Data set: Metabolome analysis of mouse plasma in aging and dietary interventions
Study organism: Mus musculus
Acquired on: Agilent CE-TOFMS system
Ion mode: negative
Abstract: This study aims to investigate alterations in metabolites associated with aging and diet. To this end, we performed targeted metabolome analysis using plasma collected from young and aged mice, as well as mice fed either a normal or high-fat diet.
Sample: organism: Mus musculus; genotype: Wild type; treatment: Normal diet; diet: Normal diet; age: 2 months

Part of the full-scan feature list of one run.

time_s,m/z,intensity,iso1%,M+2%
5,60.518,4.0e3,-,-
7,59.814,9.8e3,-,-
7,58.941,4.8e3,-,-
7,120.517,3.8e3,-,-
7,194.989,2.4e3,-,-
8,75.983,2.0e3,-,-
8,150.053,1.7e3,-,-
9,91.004,7.4e3,-,-
9,92.313,3.1e3,-,-
9,121.240,2.2e3,-,-
9,61.500,1.9e3,-,-
9,92.609,1.6e3,-,-
10,119.975,6.6e3,-,-
12,120.459,4.3e3,-,-
12,92.403,2.6e3,-,-
12,194.984,2.3e3,-,-
13,60.573,3.7e3,-,-
13,106.025,2.4e3,-,-
13,118.249,2.1e3,-,-
13,60.374,5.1e3,-,-
13,58.972,4.3e3,-,-
13,61.409,1.9e3,-,-
15,60.876,2.8e3,-,-
15,60.229,5.9e3,-,-
15,122.045,2.9e3,-,-
15,121.272,2.1e3,-,-
15,118.691,1.9e3,-,-
17,120.530,3.9e3,-,-
18,58.695,4.2e3,-,-
18,194.988,2.5e3,-,-
18,61.395,2.1e3,-,-
19,60.473,4.2e3,-,-
19,60.853,3.0e3,-,-
19,92.391,2.8e3,-,-
20,92.268,3.8e3,-,-
20,120.868,2.8e3,-,-
20,61.422,1.9e3,-,-
21,120.242,5.7e3,-,-
21,60.704,3.3e3,-,-
22,120.785,3.0e3,-,-
22,118.286,2.2e3,-,-
22,118.198,2.0e3,-,-
23,118.514,1.9e3,-,-
23,118.768,1.7e3,-,-
23,106.021,2.3e3,-,-
23,121.355,2.0e3,-,-
24,59.941,7.7e3,-,-
24,124.040,3.7e3,-,-
24,194.984,2.1e3,-,-
25,58.727,4.2e3,-,-
25,121.791,1.4e3,-,-
25,77.022,1.5e3,-,-
26,59.805,1.0e4,-,-
26,58.758,4.4e3,-,-
27,60.184,7.1e3,-,-
27,120.523,3.9e3,-,-
27,92.526,2.0e3,-,-
27,118.299,2.0e3,-,-
27,58.562,3.0e3,-,-
27,60.935,2.6e3,-,-
28,61.559,1.6e3,-,-
28,61.723,1.5e3,-,-
29,120.184,7.5e3,-,-
29,118.059,1.9e3,-,-
29,61.700,1.5e3,-,-
30,121.329,2.0e3,-,-
30,61.445,1.8e3,-,-
30,92.626,1.7e3,-,-
30,61.819,1.6e3,-,-
31,60.514,4.0e3,-,-
31,92.313,3.5e3,-,-
31,58.833,4.1e3,-,-
32,61.390,1.9e3,-,-
33,60.446,4.3e3,-,-
33,61.235,2.3e3,-,-
33,118.844,1.7e3,-,-
33,120.932,2.6e3,-,-
34,118.419,1.9e3,-,-
35,60.627,3.4e3,-,-
35,92.291,3.6e3,-,-
35,123.989,2.7e3,-,-
36,61.135,2.8e3,-,-
36,121.406,1.9e3,-,-
37,106.021,2.2e3,-,-
37,194.988,2.4e3,-,-
38,60.166,7.0e3,-,-
38,60.836,3.0e3,-,-
38,118.350,2.1e3,-,-
39,92.190,5.1e3,-,-
39,92.336,3.5e3,-,-
39,94.018,4.8e3,-,-
39,120.638,3.5e3,-,-
40,120.173,7.6e3,-,-
40,58.562,3.3e3,-,-
40,91.035,2.9e3,-,-
40,61.336,2.1e3,-,-
40,121.380,2.0e3,-,-
40,77.023,1.8e3,-,-
41,118.179,2.0e3,-,-
41,118.856,1.6e3,-,-
42,92.313,3.5e3,-,-
42,60.727,3.2e3,-,-
42,60.958,2.6e3,-,-
42,118.217,2.0e3,-,-
43,61.609,1.7e3,-,-
43,58.722,4.0e3,-,-
43,121.604,1.7e3,-,-
45,60.767,3.0e3,-,-
45,118.540,1.8e3,-,-
46,92.162,6.3e3,-,-
46,60.794,3.0e3,-,-
46,92.660,1.6e3,-,-
47,59.959,7.4e3,-,-
47,58.838,4.2e3,-,-
47,60.622,3.6e3,-,-
47,60.365,4.8e3,-,-
47,61.208,2.3e3,-,-
47,682.023,1.4e3,-,-
48,120.817,2.8e3,-,-
49,120.185,7.3e3,-,-
49,120.626,3.5e3,-,-
49,60.872,2.6e3,-,-
49,120.932,2.5e3,-,-
49,61.472,1.8e3,-,-
49,61.646,1.7e3,-,-
50,120.702,3.2e3,-,-
51,94.991,1.5e3,-,-
52,120.242,6.1e3,-,-
52,92.196,4.8e3,-,-
52,123.993,2.4e3,-,-
53,120.446,4.4e3,-,-
53,92.677,1.5e3,-,-
54,120.210,6.1e3,-,-
55,60.120,9.4e3,-,-
55,60.247,6.2e3,-,-
55,120.472,4.1e3,-,-
55,121.823,1.4e3,-,-
57,58.972,4.3e3,-,-
57,120.485,4.1e3,-,-
57,60.835,2.9e3,-,-
57,61.582,1.7e3,-,-
57,66.001,1.5e3,-,-
57,60.383,4.8e3,-,-
57,92.436,2.5e3,-,-
58,194.988,2.0e3,-,-
59,60.121,9.1e3,-,-
59,121.137,2.7e3,-,-
59,60.202,6.7e3,-,-
59,61.810,1.5e3,-,-
60,106.021,2.4e3,-,-
60,120.997,2.4e3,-,-
60,61.883,1.5e3,-,-
61,60.116,9.0e3,-,-
61,62.031,2.5e3,-,-
62,120.281,5.4e3,-,-
62,123.988,2.5e3,-,-
62,118.053,1.9e3,-,-
62,118.780,1.6e3,-,-
63,121.592,1.7e3,-,-
63,121.855,1.5e3,-,-
63,92.162,6.2e3,-,-
63,92.313,3.6e3,-,-
63,61.089,3.1e3,-,-
63,92.403,2.7e3,-,-
64,124.039,3.9e3,-,-
65,60.940,2.5e3,-,-
65,118.495,1.8e3,-,-
66,59.841,9.5e3,-,-
66,60.310,5.3e3,-,-
66,121.265,2.2e3,-,-
66,121.740,1.5e3,-,-
66,121.669,1.5e3,-,-
67,58.937,4.8e3,-,-
67,58.638,3.7e3,-,-
68,59.778,1.1e4,-,-
68,123.989,2.7e3,-,-
68,120.984,2.4e3,-,-
69,60.166,6.9e3,-,-
69,106.025,2.3e3,-,-
70,59.950,7.8e3,-,-
70,60.464,4.3e3,-,-
71,60.202,6.4e3,-,-
71,124.036,3.5e3,-,-
71,120.651,3.4e3,-,-
71,118.927,1.7e3,-,-
71,61.856,1.5e3,-,-
71,94.991,1.4e3,-,-
72,92.336,3.2e3,-,-
72,106.021,2.1e3,-,-
73,60.500,3.9e3,-,-
73,194.989,2.3e3,-,-
73,121.727,1.5e3,-,-
73,60.414,4.6e3,-,-
73,92.364,3.3e3,-,-
73,118.047,2.0e3,-,-
73,92.560,2.0e3,-,-
73,118.135,2.0e3,-,-
74,121.143,3.0e3,-,-
74,61.199,2.4e3,-,-
75,58.937,4.7e3,-,-
75,65.997,1.5e3,-,-
75,119.974,6.8e3,-,-
76,96.973,1.7e3,-,-
77,92.190,5.3e3,-,-
77,121.617,1.6e3,-,-
77,118.287,1.9e3,-,-
77,121.483,1.8e3,-,-
78,118.780,1.7e3,-,-
79,124.040,3.9e3,-,-
79,60.555,3.8e3,-,-
79,118.084,1.9e3,-,-
79,120.243,5.8e3,-,-
79,118.660,1.7e3,-,-
79,61.673,1.5e3,-,-
80,119.924,7.2e3,-,-
80,89.024,1.5e3,-,-
81,58.967,4.6e3,-,-
81,58.941,4.5e3,-,-
81,61.098,3.1e3,-,-
81,121.316,2.2e3,-,-
81,106.021,2.0e3,-,-
81,61.390,1.9e3,-,-
82,94.016,4.8e3,-,-
82,92.224,4.5e3,-,-
83,94.996,1.5e3,-,-
83,120.331,5.4e3,-,-
83,92.425,2.6e3,-,-
83,123.989,2.4e3,-,-
84,119.955,6.7e3,-,-
84,120.383,4.7e3,-,-
84,120.600,3.5e3,-,-
84,194.984,2.2e3,-,-
84,61.646,1.7e3,-,-
84,121.694,1.6e3,-,-
84,61.792,1.4e3,-,-
85,124.040,3.7e3,-,-
85,120.881,2.6e3,-,-
85,194.988,2.2e3,-,-
85,118.927,2.0e3,-,-
86,60.166,7.1e3,-,-
87,60.184,6.9e3,-,-
87,150.048,2.1e3,-,-
87,58.696,4.2e3,-,-
87,92.324,3.7e3,-,-
88,59.850,9.5e3,-,-
88,106.025,2.4e3,-,-
88,121.509,1.8e3,-,-
89,121.246,2.3e3,-,-
89,61.135,2.5e3,-,-
89,118.254,2.2e3,-,-
90,92.162,6.2e3,-,-
90,121.560,1.6e3,-,-
91,121.778,1.5e3,-,-
91,121.419,1.9e3,-,-
91,77.022,1.8e3,-,-
93,60.944,2.5e3,-,-
94,92.246,4.5e3,-,-
94,61.090,3.1e3,-,-
94,60.831,2.9e3,-,-
94,106.021,2.1e3,-,-
94,121.329,1.9e3,-,-
94,118.933,1.9e3,-,-
95,92.627,1.6e3,-,-
95,92.677,1.5e3,-,-
95,60.328,5.5e3,-,-
95,60.486,4.0e3,-,-
95,91.037,2.7e3,-,-
96,120.459,4.1e3,-,-
97,120.932,2.4e3,-,-
97,61.618,1.6e3,-,-
97,118.280,2.2e3,-,-
98,124.040,3.4e3,-,-
99,61.308,2.1e3,-,-
99,59.886,8.4e3,-,-
99,118.034,1.7e3,-,-
99,117.952,1.4e3,-,-
100,119.974,6.6e3,-,-
100,121.239,2.4e3,-,-
100,121.714,1.4e3,-,-
101,120.555,3.8e3,-,-
101,92.526,2.1e3,-,-
101,92.649,1.6e3,-,-
101,73.028,1.4e3,-,-
101,60.663,3.2e3,-,-
101,121.624,1.6e3,-,-
101,72.995,1.5e3,-,-
102,60.464,4.3e3,-,-
102,194.984,2.2e3,-,-
102,66.000,1.5e3,-,-
103,94.992,1.7e3,-,-
104,92.313,3.6e3,-,-
105,60.527,3.9e3,-,-
105,118.324,1.9e3,-,-
105,58.660,4.0e3,-,-
105,77.023,1.8e3,-,-
105,61.595,1.6e3,-,-
106,120.173,7.5e3,-,-
106,58.892,4.0e3,-,-
107,58.802,4.3e3,-,-
107,58.909,4.0e3,-,-
107,61.646,1.6e3,-,-
107,60.184,6.8e3,-,-
107,60.627,3.6e3,-,-
107,121.547,1.7e3,-,-
108,119.949,6.8e3,-,-
108,92.190,4.9e3,-,-
108,61.783,1.5e3,-,-
109,60.600,3.6e3,-,-
109,61.090,3.1e3,-,-
109,61.235,2.3e3,-,-
109,106.025,2.1e3,-,-
110,94.015,4.5e3,-,-
111,120.625,3.5e3,-,-
111,58.607,3.7e3,-,-
111,91.033,1.7e3,-,-
112,123.993,2.3e3,-,-
112,92.470,2.3e3,-,-
114,92.224,4.7e3,-,-
116,60.455,4.3e3,-,-
116,92.268,3.9e3,-,-
116,65.998,1.5e3,-,-
117,60.184,6.9e3,-,-
117,60.400,4.8e3,-,-
117,61.144,2.5e3,-,-
117,106.025,2.0e3,-,-
117,121.355,2.0e3,-,-
117,118.971,1.8e3,-,-
117,682.022,1.4e3,-,-
117,121.188,2.5e3,-,-
117,118.286,2.0e3,-,-
118,60.374,5.0e3,-,-
118,60.432,4.6e3,-,-
118,60.473,4.3e3,-,-
118,58.910,4.1e3,-,-
118,118.907,1.7e3,-,-
119,59.787,1.1e4,-,-
119,119.801,9.3e3,-,-
119,119.904,7.4e3,-,-
119,60.166,7.0e3,-,-
119,58.762,4.5e3,-,-
119,123.988,2.2e3,-,-
119,294.982,1.7e3,-,-
119,77.023,1.5e3,-,-
119,194.984,2.1e3,-,-
119,118.324,1.9e3,-,-
120,682.030,1.5e3,-,-
121,61.190,2.5e3,-,-
121,92.313,3.6e3,-,-
121,118.261,2.0e3,-,-
123,118.337,2.0e3,-,-
123,60.202,6.7e3,-,-
124,118.464,2.0e3,-,-
124,61.518,1.7e3,-,-
125,62.027,2.5e3,-,-
125,118.299,1.8e3,-,-
125,121.560,1.7e3,-,-
125,60.763,3.1e3,-,-
126,61.746,1.5e3,-,-
127,92.162,6.0e3,-,-
127,120.708,3.2e3,-,-
127,118.964,1.8e3,-,-
127,194.988,2.3e3,-,-
127,61.856,1.4e3,-,-
128,59.842,9.2e3,-,-
128,121.374,2.0e3,-,-
129,59.801,9.8e3,-,-
129,58.972,4.4e3,-,-
129,60.881,2.7e3,-,-
129,61.486,2.0e3,-,-
129,118.419,1.9e3,-,-
129,121.778,1.6e3,-,-
129,61.167,2.4e3,-,-
129,61.828,1.6e3,-,-
130,124.039,3.4e3,-,-
130,94.992,1.5e3,-,-
131,92.615,1.7e3,-,-
131,60.518,4.0e3,-,-
131,118.514,1.8e3,-,-
132,60.790,2.9e3,-,-
132,61.655,1.5e3,-,-
133,118.895,1.7e3,-,-
133,120.516,4.0e3,-,-
133,120.958,2.6e3,-,-
133,194.984,2.5e3,-,-
133,118.616,1.8e3,-,-
133,61.490,1.7e3,-,-
133,61.700,1.5e3,-,-
134,120.677,3.1e3,-,-
134,60.745,3.1e3,-,-
134,62.027,2.5e3,-,-
135,60.166,7.0e3,-,-
135,58.695,4.0e3,-,-
135,58.624,3.7e3,-,-
135,92.509,2.1e3,-,-
135,92.190,5.0e3,-,-
135,118.235,2.0e3,-,-
135,61.582,1.6e3,-,-
136,118.502,1.8e3,-,-
137,60.229,6.0e3,-,-
137,60.405,4.8e3,-,-
